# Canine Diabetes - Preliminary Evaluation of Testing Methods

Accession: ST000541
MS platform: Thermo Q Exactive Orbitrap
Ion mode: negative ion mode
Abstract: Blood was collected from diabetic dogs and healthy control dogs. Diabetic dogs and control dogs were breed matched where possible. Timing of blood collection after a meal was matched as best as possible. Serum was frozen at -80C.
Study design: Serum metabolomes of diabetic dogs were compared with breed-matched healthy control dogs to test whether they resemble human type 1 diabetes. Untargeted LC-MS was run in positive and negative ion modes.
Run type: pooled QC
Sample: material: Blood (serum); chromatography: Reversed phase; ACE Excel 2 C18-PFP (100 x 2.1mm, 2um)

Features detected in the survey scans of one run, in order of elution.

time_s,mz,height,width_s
525,421.071,6.1e4,2
525,353.083,4.0e5,2
525,275.067,2.3e5,2
525,435.223,2.1e5,1
525,415.054,1.7e5,2
525,519.176,8.6e4,1
525,71.049,7.8e4,2
525,337.037,7.7e4,2
525,217.443,7.1e4,2
525,302.086,6.8e4,1
525,315.085,6.6e4,2
525,239.053,6.0e4,7
525,525.193,5.8e4,1
526,171.103,1.6e5,2
526,317.033,1.5e5,2
526,343.054,8.2e4,2
528,317.114,1.4e5,2
529,166.924,1.8e5,93
529,171.103,7.7e4,2
530,323.075,1.2e5,2
530,92.025,1.1e5,17
530,277.069,6.0e4,2
531,144.012,5.6e4,3
531,200.129,9.5e4,2
532,201.113,1.4e5,3
533,261.134,2.8e5,2
533,397.150,1.6e5,3
533,280.993,1.2e5,2
533,269.139,5.5e4,2
533,146.939,3.8e5,93
534,236.093,2.1e5,2
534,257.139,5.9e4,2
534,232.914,9.4e4,46
535,153.092,1.0e5,3
535,361.223,2.5e5,2
535,310.931,1.3e5,26
535,92.928,6.3e4,19
536,245.049,1.2e5,3
536,211.061,1.2e5,3
536,233.043,1.0e5,2
538,207.064,6.3e4,2
538,189.113,9.0e4,2
538,93.007,8.2e4,3
539,245.139,3.5e5,2
539,385.169,2.1e5,7
540,229.108,9.9e4,2
540,231.124,8.3e4,2
540,197.082,2.9e5,2
541,325.142,1.6e5,2
541,93.007,8.2e4,3
541,269.139,7.7e4,2
541,347.124,7.4e4,2
541,425.140,5.9e4,2
541,429.211,5.7e4,5
541,419.124,9.9e4,2
541,207.064,7.2e4,2
541,141.092,6.6e4,3
541,98.024,6.6e4,13
542,92.025,1.3e5,15
543,114.990,6.2e4,148
543,171.103,2.3e5,2
543,159.103,8.7e4,7
543,317.114,7.7e4,4
543,258.916,7.5e4,91
544,98.024,6.8e4,3
544,157.087,6.2e4,3
544,93.007,7.9e4,1
544,345.155,2.6e5,2
545,170.944,8.8e4,31
546,269.151,1.2e5,3
546,299.111,2.2e5,2
546,361.082,6.6e4,2
546,287.150,5.9e4,2
546,229.108,1.5e5,3
547,329.055,9.9e4,2
547,289.166,1.9e5,2
547,104.954,1.9e5,32
547,267.085,1.3e5,2
547,149.024,7.0e4,17
547,245.103,6.1e4,2
547,93.007,8.2e4,4
547,98.024,6.4e4,25
549,345.155,8.4e4,2
549,92.025,1.3e5,3
549,154.087,1.2e5,2
549,231.078,1.2e5,1
549,140.986,1.1e5,111
549,93.007,8.3e4,3
550,129.976,1.7e5,28
550,411.130,1.4e5,3
550,197.963,1.0e5,29
550,257.012,6.8e4,4
550,71.049,6.9e4,1
550,203.129,6.1e4,2
550,113.989,1.7e5,146
550,164.035,1.4e5,2
550,541.265,8.0e4,2
550,212.002,5.7e4,5
551,367.098,3.9e5,2
551,289.082,3.4e5,2
551,485.237,2.6e5,1
551,83.049,2.0e5,2
551,248.960,1.9e5,32
551,463.255,1.6e5,2
551,429.069,1.5e5,2
551,331.048,1.5e5,2
551,71.049,1.1e5,1
551,316.101,7.6e4,1
551,547.206,7.2e4,2
551,435.086,6.7e4,2
551,241.108,5.7e4,2
551,153.092,1.4e5,2
551,277.129,1.1e5,2
551,357.070,8.1e4,2
551,329.100,7.9e4,2
551,351.053,7.7e4,2
551,275.130,6.1e4,2
551,245.139,1.3e5,2
551,119.947,1.5e5,29
551,146.966,1.0e5,28
551,189.113,1.0e5,3
552,245.093,2.3e5,2
552,441.210,1.5e5,1
552,457.175,7.5e4,1
552,211.097,7.4e4,2
552,463.193,5.6e4,1
552,339.037,1.9e5,1
552,261.021,1.4e5,1
552,173.119,1.1e5,1
552,278.070,7.2e4,1
552,345.054,7.0e4,1
552,255.073,6.2e4,2
552,229.108,4.1e5,2
552,200.130,2.4e5,2
552,116.025,6.7e4,6
552,164.836,2.7e5,4
552,255.086,1.4e5,4
552,278.990,1.0e5,3
552,92.928,8.8e4,13
553,92.007,2.4e5,55
553,93.007,1.0e5,2
553,172.868,9.6e4,3
553,187.370,4.2e5,3
553,243.123,3.0e5,2
553,145.087,9.1e4,4
553,71.012,6.8e4,1
553,420.171,4.6e5,2
553,307.057,1.9e5,3
553,165.019,1.9e5,2
553,225.053,1.5e5,3
553,143.108,6.5e4,2
554,287.022,2.8e5,4
554,247.052,2.2e5,3
554,451.104,1.9e5,2
554,645.218,1.6e5,2
554,421.171,5.9e4,2
554,441.148,3.8e5,2
554,276.994,3.3e5,3
554,392.172,2.1e5,1
554,185.861,1.3e5,2
554,169.087,1.2e5,2
554,303.108,1.6e5,1
554,93.008,9.4e4,2
554,255.072,9.3e4,2
554,667.200,8.7e4,2
555,261.021,1.6e5,2
555,267.038,1.4e5,4
555,339.037,2.4e5,2
555,275.104,7.3e4,1
555,407.025,5.7e4,1
555,211.097,1.3e5,2
555,345.054,7.7e4,2
556,173.118,2.2e5,2
556,197.963,1.1e5,38
556,152.979,1.1e5,45
557,541.265,3.7e5,2
557,145.087,2.3e5,6
557,287.150,5.9e4,2
557,171.103,5.6e4,3
557,232.995,1.7e5,5
558,88.988,3.3e5,9
558,215.002,3.9e5,7
558,233.043,6.7e4,2
559,93.007,8.5e4,4
560,201.023,2.2e5,5
560,213.113,4.0e5,2
560,259.155,1.7e5,2
561,146.961,1.8e5,131
561,229.108,6.7e4,2
561,304.914,1.4e5,45
561,178.949,1.1e5,89
561,310.931,1.3e5,45
561,317.114,9.2e4,2
561,269.139,7.3e4,2
561,176.960,7.1e4,88
562,158.979,1.8e5,131
562,215.129,6.5e4,3
562,226.018,2.3e5,5
562,204.066,1.5e5,2
563,229.017,1.8e5,5
563,232.915,9.7e4,26
563,217.017,3.6e5,5
563,387.185,1.1e5,4
563,119.050,5.6e4,5
564,89.024,1.6e5,89
564,166.924,1.7e5,45
564,287.150,9.1e4,2
564,201.113,6.1e4,3
565,167.035,1.4e5,3
565,171.103,1.1e5,4
566,175.959,1.7e5,131
566,87.008,2.6e5,207
567,170.944,9.2e4,44
567,257.139,8.7e4,2
567,214.145,1.8e5,2
567,164.957,1.2e5,46
567,219.027,6.7e4,2
568,228.994,1.1e5,3
568,182.988,4.1e5,3
568,343.212,2.6e5,5
569,93.007,8.9e4,3
569,495.224,7.3e4,2
569,539.250,3.1e5,2
569,259.155,2.0e5,2
570,227.092,1.5e5,3
570,93.007,1.0e5,2
571,295.028,2.7e5,5
571,311.111,5.5e4,3
572,93.007,8.6e4,1
572,211.098,6.0e4,4
572,241.106,1.9e5,2
572,245.012,1.4e5,4
572,303.076,8.0e4,2
573,121.030,7.5e4,182
573,541.265,6.0e4,2
574,283.119,8.8e4,2
574,122.036,1.1e5,1
574,107.036,1.1e5,1
574,136.052,1.1e5,1
574,317.124,9.9e4,2
574,110.036,8.2e4,1
574,163.062,6.7e4,1
574,107.025,6.3e4,1
574,113.035,6.2e4,1
574,148.052,5.8e4,1
574,152.047,5.8e4,1
574,124.052,5.8e4,1
574,140.047,5.8e4,1
574,134.036,5.5e4,3
575,199.098,1.5e5,3
575,104.954,1.9e5,45
575,163.040,1.2e5,3
575,258.916,8.1e4,45
576,525.270,1.1e5,2
576,92.025,2.0e5,25
578,194.046,7.2e4,2
578,343.212,1.1e5,3
579,185.082,1.1e5,3
579,122.036,8.3e4,2
579,462.177,3.0e5,2
580,93.007,1.1e5,70
580,399.148,6.1e4,4
580,129.976,2.0e5,43
580,242.997,1.1e5,5
580,97.065,6.4e4,2
580,381.114,4.2e5,3
580,513.268,2.4e5,3
580,291.145,1.9e5,2
580,443.085,1.5e5,4
580,491.286,1.2e5,2
580,575.238,8.3e4,2
580,71.049,7.3e4,2
580,365.069,7.2e4,4
580,330.117,6.6e4,3
580,289.146,6.4e4,3
580,141.092,6.3e4,2
580,449.102,6.1e4,3
580,303.098,3.4e5,3
580,371.086,8.7e4,3
580,330.193,6.2e4,2
581,199.098,2.2e5,2
581,92.007,2.1e5,2
581,345.064,1.7e5,3
581,343.116,7.0e4,3
581,245.539,5.9e4,2
581,167.129,6.1e4,2
581,305.095,1.0e5,3
581,189.113,9.6e4,15
582,125.097,2.2e5,2
582,227.090,1.4e5,2
582,237.113,2.2e5,2
582,211.098,8.3e4,2
582,171.103,1.0e5,14
582,248.960,1.9e5,45
582,422.139,6.4e4,2
583,180.973,4.6e5,45
583,273.170,6.4e4,3
583,144.045,3.9e5,2
585,243.124,1.4e5,2
585,481.244,1.1e5,2
585,92.025,1.6e5,7
585,157.052,5.5e4,3
586,281.116,3.5e5,2
586,375.097,3.3e5,2
586,381.114,2.1e5,2
586,303.098,1.6e5,2
586,125.097,1.5e5,2
586,345.064,9.8e4,2
586,443.085,8.1e4,2
587,252.045,9.7e4,2
588,255.124,1.1e5,2
589,343.070,9.4e4,2
589,317.197,6.6e4,2
589,281.101,1.7e5,2
589,259.118,8.8e4,2
590,88.004,1.3e5,44
590,462.177,1.0e5,2
590,229.017,1.3e5,6
590,179.071,7.6e4,2
591,243.033,2.9e5,5
591,119.947,1.6e5,43
591,185.082,9.9e4,3
591,353.053,1.3e5,2
591,425.216,1.2e5,1
591,301.038,1.0e5,2
591,217.018,8.9e4,7
591,275.037,7.7e4,2
591,281.054,7.6e4,2
591,359.070,5.6e4,2
591,291.083,3.1e5,2
591,237.090,1.2e5,2
591,146.966,1.2e5,38
591,259.071,1.1e5,2
591,125.036,9.7e4,49
591,299.090,7.1e4,2
591,441.181,5.9e4,1
591,127.051,5.8e4,43
592,343.212,1.6e5,2
593,397.179,4.2e5,2
593,475.195,1.7e5,2
593,424.198,1.1e5,2
593,214.145,6.9e4,2
593,225.113,2.2e5,2
595,213.023,3.9e5,5
595,140.047,8.5e4,10
595,137.036,5.5e4,13
595,294.055,2.6e5,2
595,464.302,6.0e4,2
596,169.087,1.0e5,2
596,150.002,8.1e4,3
597,173.118,3.8e5,2
597,209.037,1.4e5,3
597,199.008,6.0e4,2
598,241.108,1.2e5,3
598,347.125,1.2e5,2
598,298.061,9.1e4,2
598,360.102,8.5e4,2
598,226.027,7.8e4,3
598,140.043,1.3e5,3
599,331.140,1.2e5,2
599,514.284,1.1e5,3
599,222.002,4.0e5,2
599,272.999,3.4e5,1
599,194.983,2.4e5,2
599,301.063,1.5e5,2
599,227.129,9.3e4,2
599,214.145,1.3e5,2
599,266.983,7.6e4,2
599,273.171,6.2e4,2
599,93.034,3.9e5,3
599,113.035,9.0e4,48
599,111.020,8.8e4,55
599,385.168,6.4e4,3
599,141.031,6.3e4,29
599,175.062,6.0e4,15
600,114.020,6.5e4,88
600,416.094,4.1e5,3
600,440.132,3.5e5,2
600,326.125,1.5e5,2
600,378.095,1.7e5,2
600,134.036,1.3e5,37
600,645.198,1.2e5,2
600,405.992,7.4e4,2
600,206.354,6.8e4,2
600,400.048,6.7e4,2
600,400.077,6.0e4,2
600,107.050,1.8e5,2
600,365.096,1.6e5,2
600,478.064,1.5e5,3
600,193.090,1.3e5,5
600,426.049,1.1e5,2
600,651.215,7.5e4,1
600,886.337,6.2e4,2
600,155.072,5.6e4,4
601,222.113,1.8e5,2
601,239.092,1.1e5,2
601,376.107,8.8e4,2
601,406.066,5.5e4,3
601,185.082,1.8e5,3
601,228.160,1.6e5,2
